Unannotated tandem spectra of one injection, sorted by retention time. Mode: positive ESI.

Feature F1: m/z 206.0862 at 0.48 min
strong (>30%): 117.0388 162.0791
medium (5-30%): 109.0649 116.0509 118.0423 119.0389 135.0666 144.0459 163.0814 174.0788
weak (<5%): 79.0549 142.1240

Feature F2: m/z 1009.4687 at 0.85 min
strong (>30%): 603.3098 991.4523 1009.4662
medium (5-30%): 371.2085 460.2531 489.2692 514.2690 586.2818 604.3089 771.3542 788.3755 789.3759 806.3818 992.4555

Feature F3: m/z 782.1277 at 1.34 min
strong (>30%): 144.0820
medium (5-30%): 145.0863 161.1091 622.0279

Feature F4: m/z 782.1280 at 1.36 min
strong (>30%): 144.0824
medium (5-30%): 145.0855 161.1099 622.0256
weak (<5%): 623.0354

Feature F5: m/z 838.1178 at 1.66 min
strong (>30%): 622.0289
medium (5-30%): 144.0823 217.0991 623.0303
weak (<5%): 218.1007

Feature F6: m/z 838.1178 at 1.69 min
strong (>30%): 622.0278
medium (5-30%): 144.0818 217.0990 623.0317
weak (<5%): 218.1024

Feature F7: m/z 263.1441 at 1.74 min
strong (>30%): 120.0818 170.0616
medium (5-30%): 107.0502 118.0657 136.0789 142.0661 144.0837 146.0631 154.0753 155.0796 169.0858 171.0647 188.0719 189.0754

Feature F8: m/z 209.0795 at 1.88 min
strong (>30%): 162.0565
medium (5-30%): 106.0641 116.0526 134.0596 135.0653 144.0468 163.0584 167.0725
weak (<5%): 98.9766 105.0694 117.0576 123.0843 145.0450

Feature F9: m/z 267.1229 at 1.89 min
strong (>30%): 120.0821
medium (5-30%): 103.0576 119.0586 121.0838 123.0827 128.9871 137.0587 143.0040 146.9975 147.0453 155.9764
weak (<5%): 149.0139 183.0226

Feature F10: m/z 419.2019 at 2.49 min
strong (>30%): 258.1349
medium (5-30%): 111.0466 131.0027 144.0821 164.1094 172.0640 184.0989 194.0773 196.1367 240.1309 259.1381 276.1444 307.1614 331.1250

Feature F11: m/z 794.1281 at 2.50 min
strong (>30%): 144.0819 173.1086
medium (5-30%): 145.0841 174.1125 622.0297
weak (<5%): 623.0373

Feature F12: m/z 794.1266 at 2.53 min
strong (>30%): 144.0820 173.1086 622.0275
medium (5-30%): 145.0854 174.1127
weak (<5%): 623.0317

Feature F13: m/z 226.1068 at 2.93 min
strong (>30%): 183.0928
medium (5-30%): 72.9400 95.0524 95.0858 107.0494 113.9666 115.0562 120.0842 121.1048 149.0982 167.0713 168.0731 184.1018 205.0167

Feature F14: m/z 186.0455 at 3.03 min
strong (>30%): 143.0738 158.0974 170.0982
medium (5-30%): 103.0552 107.0262 130.0676 140.0504 142.0669 144.0798 154.0665 155.0733 167.0606 168.0820 177.0231

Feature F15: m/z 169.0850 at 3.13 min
strong (>30%): 104.0621 115.0548 123.0820 128.0627 130.0691 140.0499 142.0681 154.0672 155.0737
medium (5-30%): 79.0558 84.9618 103.0540 109.0653 129.0571

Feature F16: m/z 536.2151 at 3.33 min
strong (>30%): 136.0640 383.1510
medium (5-30%): 167.0707 177.0570 217.0879 291.1045 309.1379 339.1242 351.1242 352.1273 353.1042 368.1266 384.1550 401.1595

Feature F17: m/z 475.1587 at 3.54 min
strong (>30%): 249.0741
medium (5-30%): 164.1079 167.0711 200.1309 218.1388 250.0789 252.1234 277.1932
weak (<5%): 177.0597

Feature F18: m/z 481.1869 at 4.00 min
strong (>30%): 137.0605
medium (5-30%): 138.0650 161.0634 181.0871 194.0965 207.0691 209.0786 227.0585 237.0931 263.0854 265.0889 285.1144 295.1194 297.1168

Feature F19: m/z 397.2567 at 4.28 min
strong (>30%): 397.2570
weak (<5%): 133.0260 181.0526 185.0876 198.1168 207.0372 209.0785 235.1307 255.1780 323.1439 367.2461 368.2476 380.2842 395.2374

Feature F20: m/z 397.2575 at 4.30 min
strong (>30%): 397.2589
medium (5-30%): 367.2473 395.2357
weak (<5%): 137.0952 167.0698 177.0544 197.1122 209.0798 211.0963 225.0747 237.1131 279.1001 335.0867 395.2041

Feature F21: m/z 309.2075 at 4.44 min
strong (>30%): 108.0454 156.0124 156.0786
medium (5-30%): 92.0503 144.0831 151.0760 154.0631 155.0717 173.0599 181.0508 218.0227 230.0834 245.1044
weak (<5%): 120.0826

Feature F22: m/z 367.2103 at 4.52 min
strong (>30%): 367.2095
medium (5-30%): 167.0709 186.0897 209.0767 265.0859 365.1916
weak (<5%): 95.0511 119.0854 137.0981 159.0841 175.1058 235.1291 279.1557 337.1191

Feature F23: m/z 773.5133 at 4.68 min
strong (>30%): 773.5112
medium (5-30%): 157.0970 167.0735 193.0891 209.0822 270.1881 300.2307 343.1945 351.2184 367.2111 381.1890 428.2923 456.2863 525.3083

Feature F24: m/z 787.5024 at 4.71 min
strong (>30%): 787.5002
medium (5-30%): 187.1120
weak (<5%): 123.0430 157.1347 167.0723 181.0488 185.1323 207.0654 254.1545 329.0634 383.1642 397.1819 557.3101 769.4919

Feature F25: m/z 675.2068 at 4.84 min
strong (>30%): 331.0831
medium (5-30%): 328.1313 329.0667 330.0712 332.0843 675.2062
weak (<5%): 310.1217 351.2111 373.0904

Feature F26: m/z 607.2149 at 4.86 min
strong (>30%): 410.1353 607.2159
medium (5-30%): 351.2138 395.1102 411.1398
weak (<5%): 123.0435 177.0548 197.0805 207.0646 209.0816 412.1393 428.1449 429.1464 605.1990

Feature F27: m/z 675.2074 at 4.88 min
strong (>30%): 331.0827
medium (5-30%): 328.1328 329.0668 332.0854 373.0930 675.2057

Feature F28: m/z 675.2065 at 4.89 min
strong (>30%): 331.0824
medium (5-30%): 328.1313 329.0670 332.0866 675.2047
weak (<5%): 330.0721 373.0933

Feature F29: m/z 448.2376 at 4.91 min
strong (>30%): 153.0920 165.0920 193.1244 291.1983
medium (5-30%): 107.0859 109.1028 136.0635 137.0483 151.1135 166.0944 177.1291 245.1916 263.2023 292.1996

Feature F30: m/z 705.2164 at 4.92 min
strong (>30%): 331.0829
medium (5-30%): 137.0615 183.0658 328.1326 329.0675 332.0860 340.1335 355.0814 358.1405 373.0923 675.2020
weak (<5%): 327.1265 374.1002 676.2083

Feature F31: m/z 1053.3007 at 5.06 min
strong (>30%): 331.0828 527.1552 528.1583
medium (5-30%): 332.0868 529.1616

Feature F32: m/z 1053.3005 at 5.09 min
strong (>30%): 331.0832 527.1573
medium (5-30%): 332.0851 528.1594 529.1618

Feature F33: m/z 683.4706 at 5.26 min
strong (>30%): 351.2152 355.2467
medium (5-30%): 351.0865 352.2188 353.2312 356.2514

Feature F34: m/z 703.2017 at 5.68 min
strong (>30%): 177.0559 331.0825
medium (5-30%): 147.0454 178.0603 179.0721 329.0664 330.0707 332.0863 459.1064
weak (<5%): 153.0197 209.0819 211.0944 333.0834

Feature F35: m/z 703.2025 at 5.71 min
strong (>30%): 177.0562 329.0678 331.0830
medium (5-30%): 147.0440 178.0591 179.0717 197.0810 241.0511 332.0886 369.1922 395.2429 459.1094 460.1098 701.3605

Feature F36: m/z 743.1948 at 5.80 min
strong (>30%): 147.0455 383.1482 462.0958
medium (5-30%): 119.0479 137.0603 148.0487 221.0826 315.0856 329.0669 384.1565 463.0967 597.1564
weak (<5%): 464.0991 505.1080

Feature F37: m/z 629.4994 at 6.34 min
strong (>30%): 279.2336 337.2374
medium (5-30%): 123.0418 125.0970 147.1207 155.1070 171.1025 181.0869 237.1120 261.2221 262.2257 280.2381 297.2429 338.2399

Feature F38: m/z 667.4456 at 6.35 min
strong (>30%): 337.2381 353.2004 371.2114
medium (5-30%): 123.0428 197.0773 351.1800 351.2126 352.1896 353.1602 354.2044 359.2160 369.1943 372.2171 667.4427

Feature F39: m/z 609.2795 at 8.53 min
strong (>30%): 123.0440 137.0573 193.0863 197.0814 209.0784 295.1161 309.1305 323.1467 329.1591 367.1744 531.2399 532.2425 559.2347 591.2612

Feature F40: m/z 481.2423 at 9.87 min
strong (>30%): 181.0850 209.0809 479.2811
medium (5-30%): 123.0416 123.0807 179.0708 193.0856 224.1194 225.1277 235.1330 237.1114 251.1245 422.2129 481.2435

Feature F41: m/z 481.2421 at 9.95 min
strong (>30%): 123.0430 181.0853 237.1098 479.2821
medium (5-30%): 137.0598 179.0707 193.0864 209.0809 223.0936 224.1192 225.1261 251.1273 253.1049 295.1507

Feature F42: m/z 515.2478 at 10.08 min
strong (>30%): 123.0427 137.0584 179.0694 181.0834 193.0840 195.0995 197.0806 209.0800 211.0945 237.1111 251.1277
medium (5-30%): 253.1060 271.1146 513.2694

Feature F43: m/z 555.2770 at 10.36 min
strong (>30%): 123.0432 137.0580 181.0841 193.0862 195.1021 197.0796 209.0802 221.1170 235.1312 237.1111 251.1279 295.1159 295.1511 311.1473

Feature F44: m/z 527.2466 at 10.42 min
strong (>30%): 123.0420 123.0811 137.0604 177.0898 179.1070 181.0847 193.0847 197.0802 209.0805 223.0952 237.1112 253.1056 267.1198 295.1539

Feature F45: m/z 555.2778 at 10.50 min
strong (>30%): 123.0428 123.0816 137.0586 181.0860 195.1015 197.0791 209.0783 223.0944 237.1115 251.1280 253.1063 295.1165 295.1531 553.3010

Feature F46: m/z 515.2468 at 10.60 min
strong (>30%): 97.0667 123.0428 137.0591 165.0544 179.0684 181.0851 197.0788 209.0818 237.1113
medium (5-30%): 193.0865 195.1007 267.1244 311.1477 325.1632

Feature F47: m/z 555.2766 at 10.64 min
strong (>30%): 123.0435 123.0817 137.0594 181.0845 193.0854 195.1018 197.0790 209.0807 221.1148 237.1117 267.1207 295.1543 555.2762
medium (5-30%): 311.1463

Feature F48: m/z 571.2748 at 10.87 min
strong (>30%): 123.0427 137.0593 181.0838 193.0857 195.1016 197.0789 209.0816 211.0966 237.1111 251.1262 255.1215 295.1554 311.1485 329.1602

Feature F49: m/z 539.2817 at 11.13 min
strong (>30%): 123.0423 193.0852 237.1119 282.2812
medium (5-30%): 113.0617 123.0822 181.0856 195.1002 209.0803 251.1243 267.1229 295.1552 299.3092 537.2567

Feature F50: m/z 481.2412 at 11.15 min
strong (>30%): 479.2803
medium (5-30%): 91.0546 123.0433 123.0820 124.0867 179.0685 181.0860 193.0841 209.0807 224.1208 225.1273 237.1110 254.1536 481.2453

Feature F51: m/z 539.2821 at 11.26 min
strong (>30%): 123.0428 282.2813
medium (5-30%): 97.0663 123.0805 137.0591 179.0686 181.0847 209.0820 235.1322 237.1116 295.1160 295.1499 299.3055 311.1512

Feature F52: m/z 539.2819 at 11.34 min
strong (>30%): 123.0417 181.0860 237.1105 282.2812 295.1522
medium (5-30%): 179.1063 195.1015 209.0812 279.1226 281.2955 283.2831 293.1355 299.3071 539.2779

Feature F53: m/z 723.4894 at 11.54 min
strong (>30%): 495.2669 551.3297 552.3319 607.3894 608.3937 663.4533 685.4356
medium (5-30%): 439.2043 496.2708 553.3336 609.3955 664.4564 665.4592 686.4391

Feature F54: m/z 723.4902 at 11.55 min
strong (>30%): 495.2670 496.2709 551.3289 552.3340 607.3911 608.3943 663.4535 685.4360
medium (5-30%): 439.2036 553.3358 609.4016 664.4557 665.4630 686.4398

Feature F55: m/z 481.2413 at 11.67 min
strong (>30%): 123.0423 123.0827 237.1097 295.1526 479.2778
medium (5-30%): 137.0601 177.0891 181.0857 195.1012 224.1155 225.1260 235.1314 251.1265 277.1415

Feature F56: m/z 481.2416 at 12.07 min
strong (>30%): 123.0426 179.0687 181.0860 193.0854 223.0969 235.1328 237.1124 295.1526 479.2724
medium (5-30%): 121.0621 123.0816 177.0894 209.0812 251.1273

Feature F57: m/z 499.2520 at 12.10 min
strong (>30%): 123.0430 137.0591 179.0690 181.0856 193.0851 195.1000 197.0777 209.0802 237.1124 267.1228
medium (5-30%): 177.0902 251.1284 295.1545 367.1757

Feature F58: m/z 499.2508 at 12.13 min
strong (>30%): 123.0427 137.0582 181.0847 193.0845 195.1011 197.0806 209.0800 223.0957 237.1106 251.1277 253.1064 295.1523
medium (5-30%): 179.1057 255.1242

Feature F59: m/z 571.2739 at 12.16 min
strong (>30%): 123.0421 137.0597 181.0838 193.0857 197.0789 209.0799 211.0941 237.1121 251.1278 267.1215 295.1165 295.1524 311.1458 329.1574

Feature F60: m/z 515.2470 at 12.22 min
strong (>30%): 123.0428 137.0600 181.0856 197.0813 209.0824 237.1109 251.1264
medium (5-30%): 193.0857 195.0987 223.0955 235.1319 271.1167 311.1494 325.1611

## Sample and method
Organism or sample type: Zea mays
MS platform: maXis
Preparation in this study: Foodomics extraction protocol for silage samples; LC-MS on a maXis QTOF instrument.
Material: corn silage
Treatment: after ensiling
Title: Corn silage samples 2017-2018
MassIVE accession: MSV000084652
